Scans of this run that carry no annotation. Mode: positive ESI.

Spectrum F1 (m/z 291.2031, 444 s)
MZ <- c(125.0356, 145.0703, 160.9902, 161.0593, 162.0616, 177.0926, 179.0738, 184.8890, 191.1784, 205.0452, 205.0879, 219.1737, 220.1844, 222.2218, 233.2047, 244.1200, 245.1306, 245.1680, 251.1500, 275.2577, 280.0481, 283.8907)
I <- c(32, 30, 54, 100, 50, 40, 69, 38, 16, 56, 39, 73, 8, 54, 34, 40, 36, 38, 65, 43, 47, 60)

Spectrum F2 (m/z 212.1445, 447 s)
MZ <- c(91.1057, 114.1390, 124.0881, 130.0833, 143.9899, 167.9043, 170.1013, 170.1869, 189.9927)
I <- c(8, 89, 100, 69, 23, 8, 72, 75, 84)

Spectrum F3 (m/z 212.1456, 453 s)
MZ <- c(80.9436, 81.0688, 94.0669, 135.9692, 149.0555, 165.0490, 170.0933, 172.0983, 197.1091)
I <- c(83, 92, 87, 89, 9, 9, 66, 100, 87)

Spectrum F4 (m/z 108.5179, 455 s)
MZ <- c(86.7152, 96.0715)
I <- c(100, 100)

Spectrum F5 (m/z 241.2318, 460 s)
MZ <- c(85.0990, 99.1160, 127.1455, 174.0999, 184.0953, 184.8947, 193.9735, 197.7829, 201.9738, 221.0381, 241.2317)
I <- c(37, 40, 50, 37, 6, 34, 28, 26, 33, 42, 100)

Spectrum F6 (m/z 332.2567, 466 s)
MZ <- c(112.0960, 129.1028, 157.0784, 158.0717, 188.0759, 190.9003, 219.1687, 222.1055, 235.1298, 239.2359, 255.1031, 286.2564, 288.2883, 304.1644, 310.9004, 317.0974, 329.1551, 330.6718, 332.2572)
I <- c(9, 14, 15, 15, 12, 17, 16, 19, 22, 12, 7, 20, 14, 15, 14, 7, 10, 29, 100)

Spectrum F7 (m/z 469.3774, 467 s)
MZ <- c(95.0839, 124.0878, 133.0865, 140.0423, 215.0805, 217.0883, 219.1761, 224.0834, 274.0741, 287.1621, 288.1838, 303.0941, 324.1390, 332.2719, 371.2151, 381.3268, 383.9208, 401.3045, 401.3562, 402.3367, 407.3290, 407.3611, 414.2073, 415.8396, 422.1556, 424.7085, 429.3881, 431.1780, 448.9021, 450.4199, 452.3883, 466.5193, 467.1931, 467.2765, 467.3098, 469.3793)
I <- c(12, 12, 15, 13, 31, 15, 11, 10, 12, 13, 17, 14, 10, 16, 16, 26, 24, 16, 19, 18, 11, 15, 13, 17, 18, 17, 16, 15, 16, 10, 12, 18, 14, 14, 13, 100)

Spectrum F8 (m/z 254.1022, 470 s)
MZ <- c(87.0452, 125.1311, 140.0426, 149.1358, 150.0817, 172.0945, 173.1001, 185.8472, 193.1959, 211.1164, 213.1057, 220.1430, 235.0878, 249.8377, 254.1036)
I <- c(16, 25, 18, 19, 21, 80, 55, 16, 19, 18, 15, 24, 18, 15, 100)

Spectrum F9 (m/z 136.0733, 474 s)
MZ <- c(114.0835, 117.1448, 117.9618, 136.0751)
I <- c(38, 4, 11, 100)

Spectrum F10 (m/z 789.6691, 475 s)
MZ <- c(205.1074, 284.8255, 325.2857, 333.3094, 345.2473, 360.3268, 360.7522, 361.3302, 367.1393, 378.3474, 384.7006, 385.4106, 387.8461, 406.3302, 407.3339, 407.3741, 407.8644, 408.3250, 408.3571, 416.7769, 427.1501, 437.3182, 439.1245, 469.9097, 471.1129, 534.8568, 592.7477, 622.2950, 649.4362, 653.0385, 657.1297, 663.0909, 696.6863, 740.1279, 740.6580, 787.5200)
I <- c(4, 3, 3, 6, 4, 13, 3, 6, 3, 3, 4, 6, 3, 100, 20, 5, 3, 7, 5, 6, 7, 3, 3, 5, 6, 4, 3, 3, 3, 4, 3, 3, 5, 3, 3, 4)

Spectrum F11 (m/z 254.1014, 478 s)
MZ <- c(86.0573, 87.0432, 88.0459, 91.0239, 100.8933, 129.1053, 139.9883, 156.8968, 172.0969, 172.9444, 173.1021, 186.8838, 194.9433, 212.1458, 235.1210, 236.1312, 239.1562, 254.1019)
I <- c(38, 27, 31, 41, 4, 37, 26, 24, 77, 21, 54, 23, 25, 28, 31, 31, 49, 100)

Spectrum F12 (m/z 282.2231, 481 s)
MZ <- c(99.1197, 102.0790, 134.0962, 141.1056, 141.9619, 144.1735, 145.9407, 186.1154, 191.1809, 206.0882, 210.1236, 211.1451, 212.1398, 241.8913, 242.2470, 261.1277, 263.1783, 264.2275, 265.2568, 266.1118, 273.8407, 276.1255, 280.1708, 282.2245)
I <- c(14, 10, 27, 14, 13, 1, 1, 8, 16, 12, 11, 11, 14, 11, 8, 5, 7, 10, 15, 9, 1, 10, 10, 100)

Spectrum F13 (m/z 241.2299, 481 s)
MZ <- c(97.1031, 99.0485, 112.1172, 119.0245, 149.9525, 172.0983, 184.8807, 187.0034, 198.2328, 199.2277, 200.0846, 200.2196, 223.1739, 231.2471, 241.2281)
I <- c(43, 20, 12, 50, 3, 37, 29, 16, 22, 33, 40, 31, 25, 3, 100)

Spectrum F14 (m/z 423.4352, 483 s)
MZ <- c(90.9784, 96.0402, 100.0702, 173.1406, 184.8915, 224.0361, 236.1954, 249.2282, 254.1423, 267.2417, 295.1891, 298.1684, 311.3077, 321.3392, 326.0536, 333.3204, 339.1937, 358.1590, 362.3477, 370.8747, 376.3277, 377.3421, 378.3437, 382.3218, 394.4758, 395.2265, 396.3181, 402.7361, 405.3497, 421.3895, 423.4387)
I <- c(39, 29, 23, 46, 38, 30, 46, 21, 44, 46, 32, 46, 44, 37, 32, 28, 29, 25, 29, 14, 26, 44, 10, 29, 13, 27, 21, 22, 26, 50, 100)

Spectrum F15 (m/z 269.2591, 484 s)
MZ <- c(75.0533, 153.0974, 157.1584, 158.9681, 172.0957, 186.1073, 190.0034, 193.7681, 194.8324, 222.1415, 223.1798, 226.1479, 229.1627, 238.1611, 269.2599)
I <- c(18, 20, 22, 21, 15, 14, 17, 2, 18, 23, 18, 17, 21, 13, 100)

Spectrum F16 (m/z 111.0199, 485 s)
MZ <- c(97.0111, 99.9548, 100.0137, 100.9592, 108.9173, 108.9505, 108.9899)
I <- c(93, 63, 100, 77, 80, 40, 39)

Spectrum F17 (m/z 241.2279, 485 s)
MZ <- c(85.0996, 101.8782, 123.9462, 139.9931, 141.1646, 146.0944, 157.9345, 159.0885, 173.0856, 182.0611, 183.2191, 184.0651, 198.1935, 201.1913, 239.2362, 241.2283)
I <- c(30, 19, 22, 29, 23, 19, 22, 34, 27, 27, 32, 21, 32, 27, 17, 100)

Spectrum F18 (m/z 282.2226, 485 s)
MZ <- c(82.9431, 111.1194, 115.0860, 134.0955, 136.1779, 138.8357, 143.1107, 149.0968, 149.1429, 152.1615, 153.0654, 155.0544, 166.0927, 172.1740, 184.8887, 210.0112, 210.1178, 211.1431, 211.2000, 220.8779, 225.1653, 235.1698, 241.0293, 243.1328, 248.2530, 265.2530, 267.1539, 277.9157, 280.3072, 282.2242)
I <- c(32, 18, 23, 20, 2, 2, 21, 32, 24, 26, 17, 13, 21, 20, 12, 23, 17, 26, 6, 13, 13, 13, 8, 6, 18, 17, 20, 24, 15, 100)

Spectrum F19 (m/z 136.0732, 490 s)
MZ <- c(117.9599, 118.9596, 125.0111, 136.0735)
I <- c(7, 6, 8, 100)

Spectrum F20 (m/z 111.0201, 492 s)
MZ <- c(88.0025, 89.0056, 97.0124, 98.0042, 100.0135, 101.1071, 101.1351, 106.0153, 106.0522, 107.0114, 107.0990, 109.0172, 111.0168)
I <- c(100, 47, 84, 46, 98, 10, 13, 60, 15, 68, 11, 49, 56)

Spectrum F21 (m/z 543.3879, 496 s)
MZ <- c(89.0580, 133.0865, 152.0485, 174.1254, 178.1201, 184.8858, 187.1445, 198.8656, 207.0537, 208.0792, 219.1696, 225.0098, 231.1228, 255.0872, 269.1655, 329.0865, 337.1129, 361.3146, 375.2556, 383.2936, 386.7071, 406.8314, 430.3442, 476.8996, 495.3137, 497.3689, 506.6701, 514.6673, 520.6564, 539.8705, 540.3325, 541.3543, 541.4191, 541.4573, 541.8077, 543.3846)
I <- c(29, 20, 32, 23, 28, 20, 19, 22, 28, 16, 23, 21, 24, 17, 18, 20, 18, 17, 20, 22, 16, 22, 24, 18, 17, 18, 23, 21, 24, 28, 20, 20, 20, 18, 18, 100)

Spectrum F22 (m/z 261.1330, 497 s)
MZ <- c(175.0789, 186.1150, 205.1441, 218.1204, 219.0581, 230.0991, 261.1304)
I <- c(23, 23, 17, 6, 11, 14, 100)

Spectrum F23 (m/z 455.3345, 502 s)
MZ <- c(89.0633, 202.0910, 232.0752, 241.1023, 283.2060, 305.3714, 308.0630, 334.3542, 346.2515, 348.3189, 350.3218, 352.2856, 352.3640, 352.8082, 365.3420, 372.3409, 379.2397, 389.3142, 390.3230, 393.2075, 413.3364, 415.3234, 417.3274, 417.9694, 452.1035, 452.4925, 453.3801, 453.4403, 453.4699, 453.7494, 455.3329)
I <- c(50, 30, 39, 20, 25, 4, 29, 28, 17, 37, 28, 37, 19, 38, 25, 49, 31, 21, 37, 31, 20, 27, 30, 4, 11, 20, 21, 32, 17, 36, 100)

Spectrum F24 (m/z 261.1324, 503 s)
MZ <- c(80.9451, 102.0626, 128.0431, 170.0797, 172.0952, 183.0894, 190.1151, 197.1530, 200.1205, 209.0522, 215.1062, 232.1343, 238.0039, 259.1195, 261.1334)
I <- c(25, 13, 16, 18, 21, 19, 20, 18, 9, 15, 20, 21, 18, 18, 100)

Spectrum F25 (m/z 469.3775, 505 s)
MZ <- c(104.9716, 119.0851, 129.0532, 137.1353, 184.8908, 206.0166, 213.0732, 219.0259, 241.2235, 259.0848, 288.1770, 305.9877, 311.1214, 314.2997, 316.1422, 318.8950, 331.7356, 343.2109, 357.2861, 364.2078, 366.1911, 383.0914, 384.2246, 384.3376, 402.2329, 404.2411, 422.2372, 449.3950, 450.3776, 466.4849, 467.1937, 467.3312, 467.3621, 467.4258, 467.4848, 469.3797)
I <- c(11, 12, 9, 11, 39, 12, 10, 12, 14, 12, 9, 15, 11, 9, 11, 9, 9, 10, 10, 8, 13, 10, 13, 10, 11, 9, 16, 15, 10, 9, 25, 11, 10, 9, 12, 100)

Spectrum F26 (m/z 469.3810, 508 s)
MZ <- c(79.9917, 129.1040, 134.9774, 144.1554, 154.0964, 169.0382, 177.0142, 177.1068, 184.8901, 205.1033, 226.0419, 243.1190, 265.1577, 302.9374, 307.3202, 321.3307, 337.0975, 343.2396, 356.2789, 360.3321, 360.8757, 377.3145, 379.3680, 391.1686, 405.3765, 408.7661, 421.2364, 423.2218, 429.3051, 445.2610, 466.3428, 466.4630, 467.2922, 467.4512, 467.5458, 469.3852)
I <- c(25, 18, 26, 20, 17, 25, 21, 18, 18, 17, 17, 22, 20, 23, 19, 21, 20, 13, 23, 12, 16, 23, 19, 14, 13, 17, 17, 22, 20, 13, 22, 19, 10, 20, 18, 100)

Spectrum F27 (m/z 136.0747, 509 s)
MZ <- c(109.0737, 109.1007, 116.9457, 126.0097, 136.0756)
I <- c(15, 11, 11, 21, 100)

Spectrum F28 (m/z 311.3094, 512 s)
MZ <- c(102.0897, 113.1329, 120.0797, 169.1467, 184.8901, 199.1898, 212.9879, 226.0030, 228.2262, 239.0934, 241.1915, 247.1470, 247.1688, 252.0280, 268.3106, 271.1481, 282.2832, 309.2296, 311.3137)
I <- c(38, 48, 22, 74, 32, 33, 47, 31, 45, 37, 31, 49, 10, 5, 30, 39, 5, 48, 100)

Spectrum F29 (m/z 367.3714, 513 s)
MZ <- c(97.9678, 99.1145, 111.0427, 124.0865, 125.1296, 141.0995, 142.1263, 155.1248, 158.9642, 160.9532, 169.1363, 172.0995, 183.1962, 189.0248, 233.1634, 242.1496, 242.2270, 254.1091, 254.8894, 265.9839, 300.9784, 308.1920, 310.1533, 320.8817, 322.1473, 338.8994, 350.3071, 351.3088, 351.3535, 354.3225, 365.1371, 365.3690, 365.3955, 367.3710)
I <- c(9, 39, 51, 39, 42, 44, 42, 47, 38, 40, 57, 35, 45, 46, 55, 45, 43, 74, 56, 44, 29, 29, 32, 34, 36, 38, 52, 38, 51, 26, 31, 40, 52, 100)

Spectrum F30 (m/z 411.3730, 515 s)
MZ <- c(139.1507, 147.9468, 151.1709, 171.0030, 173.0763, 184.8981, 185.9025, 189.0193, 190.9018, 198.1893, 224.0792, 238.1689, 239.2194, 281.2085, 296.9117, 315.3146, 318.0282, 324.3241, 338.3516, 340.2440, 347.3069, 348.3277, 350.3398, 353.1297, 358.3232, 366.3807, 367.3667, 367.8165, 376.3252, 377.3308, 378.3230, 380.1000, 393.3420, 409.4187, 409.4616, 411.3775)
I <- c(24, 18, 24, 20, 20, 33, 20, 32, 22, 25, 18, 21, 33, 21, 22, 21, 24, 19, 22, 19, 19, 39, 69, 18, 22, 24, 18, 23, 40, 28, 19, 26, 33, 58, 20, 100)

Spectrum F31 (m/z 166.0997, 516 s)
MZ <- c(96.9236, 109.0612, 124.0874, 125.0735, 125.0896, 125.1118, 139.1273, 148.0847, 149.0832, 150.0680, 166.1008)
I <- c(6, 8, 59, 18, 14, 12, 9, 7, 9, 7, 100)

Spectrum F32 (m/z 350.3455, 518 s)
MZ <- c(95.0904, 96.9255, 97.1015, 123.1183, 128.1095, 160.0841, 162.1434, 163.1424, 165.1650, 178.1666, 179.1525, 197.0600, 197.1717, 206.0011, 210.1855, 224.0851, 224.2488, 233.1330, 247.1593, 254.2548, 255.2544, 282.9783, 284.0093, 291.3063, 293.1382, 303.2314, 303.8064, 308.3420, 309.3343, 311.1588, 321.3148, 323.2937, 331.3146, 333.3189, 348.2238, 350.3457)
I <- c(8, 7, 8, 7, 6, 5, 9, 6, 6, 5, 9, 6, 6, 6, 6, 4, 4, 5, 5, 5, 6, 9, 6, 9, 6, 6, 6, 8, 4, 6, 13, 7, 8, 4, 7, 100)

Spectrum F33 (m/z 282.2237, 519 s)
MZ <- c(86.0560, 100.0728, 110.0935, 158.9641, 186.1112, 210.0126, 210.1328, 211.0627, 224.0775, 238.1442, 239.0502, 249.1324, 266.1167, 266.1654, 266.1978, 282.2274)
I <- c(24, 25, 17, 31, 24, 39, 24, 26, 25, 26, 12, 15, 11, 17, 25, 100)

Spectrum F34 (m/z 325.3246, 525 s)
MZ <- c(83.0831, 90.9802, 97.1008, 103.0723, 111.1180, 112.1179, 127.1504, 138.1346, 140.1469, 158.9652, 161.9080, 186.2250, 194.2040, 203.8720, 212.1587, 213.0951, 213.1967, 226.9003, 258.8211, 274.7149, 281.2617, 282.3291, 282.8444, 284.8206, 284.9112, 285.2939, 297.1617, 302.9197, 304.0696, 309.2922, 322.1684, 323.3181, 323.3266, 325.3239)
I <- c(14, 15, 14, 11, 9, 10, 10, 11, 9, 16, 11, 14, 7, 8, 12, 9, 8, 6, 15, 13, 11, 13, 8, 17, 9, 19, 13, 11, 15, 9, 8, 14, 10, 100)

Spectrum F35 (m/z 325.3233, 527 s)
MZ <- c(90.9809, 91.0340, 115.0888, 125.1317, 158.9607, 167.0380, 171.1512, 175.1119, 196.0927, 196.1233, 200.9500, 211.1030, 212.0776, 213.1967, 215.1082, 240.0317, 241.0832, 264.1677, 264.2743, 265.2513, 269.2132, 279.0819, 281.3083, 282.3263, 283.2458, 284.1331, 284.2371, 284.3041, 285.3073, 290.2619, 309.2852, 310.1670, 322.3112, 323.1862, 323.3138, 325.3256)
I <- c(6, 4, 9, 8, 9, 5, 7, 7, 5, 5, 9, 6, 11, 8, 6, 6, 4, 6, 7, 5, 9, 6, 9, 7, 4, 6, 6, 10, 9, 6, 9, 5, 5, 4, 7, 100)

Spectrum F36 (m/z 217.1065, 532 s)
MZ <- c(80.9458, 82.9436, 90.9789, 110.0809, 136.9221, 145.0766, 158.9640, 165.8273, 172.1123, 173.1389, 205.0346, 217.1058)
I <- c(42, 32, 24, 2, 22, 18, 18, 2, 28, 17, 17, 100)

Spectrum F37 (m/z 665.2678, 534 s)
MZ <- c(185.1331, 201.1501, 224.0791, 226.9470, 226.9642, 242.0503, 247.1810, 249.1071, 251.0564, 255.2764, 256.8321, 295.2863, 302.8019, 330.8295, 383.1322, 384.1436, 385.1436, 388.3105, 393.1877, 439.2175, 440.2027, 491.1842, 495.2602, 495.2879, 496.2845, 550.2203, 552.3443, 553.3774, 607.3891, 622.2591, 629.4311, 662.6340, 662.8746, 663.3755, 663.4510, 665.2720)
I <- c(23, 29, 24, 21, 21, 28, 20, 20, 22, 20, 23, 20, 20, 27, 31, 38, 24, 21, 23, 32, 21, 25, 39, 26, 39, 23, 31, 20, 42, 31, 21, 41, 21, 23, 100, 35)

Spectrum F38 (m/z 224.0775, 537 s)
MZ <- c(80.9457, 107.9654, 116.9756, 117.9798, 125.0983, 140.9954, 163.1143, 167.0764, 184.8897, 192.0653, 206.1334, 206.1721, 224.0802)
I <- c(51, 35, 34, 29, 61, 42, 45, 32, 40, 43, 56, 29, 100)

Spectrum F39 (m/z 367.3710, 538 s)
MZ <- c(87.0418, 142.1616, 154.1578, 155.1196, 158.9664, 172.9322, 176.0681, 183.0613, 184.8978, 192.0928, 199.9682, 199.9900, 211.0681, 232.1138, 232.8960, 235.1405, 242.8631, 247.0684, 253.2727, 261.2608, 263.2925, 266.2559, 282.2760, 283.0548, 308.1078, 309.0647, 320.2582, 320.8768, 324.3236, 325.1297, 325.3843, 339.3456, 350.3447, 365.3584, 365.7256, 367.3715)
I <- c(46, 41, 41, 34, 47, 40, 41, 58, 41, 41, 56, 32, 51, 41, 41, 40, 29, 31, 30, 32, 30, 31, 30, 35, 35, 30, 28, 40, 30, 36, 49, 34, 43, 52, 29, 100)

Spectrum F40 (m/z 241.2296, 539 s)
MZ <- c(80.9118, 118.9883, 125.1428, 128.0936, 129.0992, 181.1055, 195.0943, 197.9875, 198.0994, 224.2009, 237.2948, 241.2310)
I <- c(4, 28, 4, 23, 38, 35, 26, 35, 30, 25, 4, 100)

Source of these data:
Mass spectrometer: maXis
Method: C18 reversed-phase, positive mode, maXis
Run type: blank
Study: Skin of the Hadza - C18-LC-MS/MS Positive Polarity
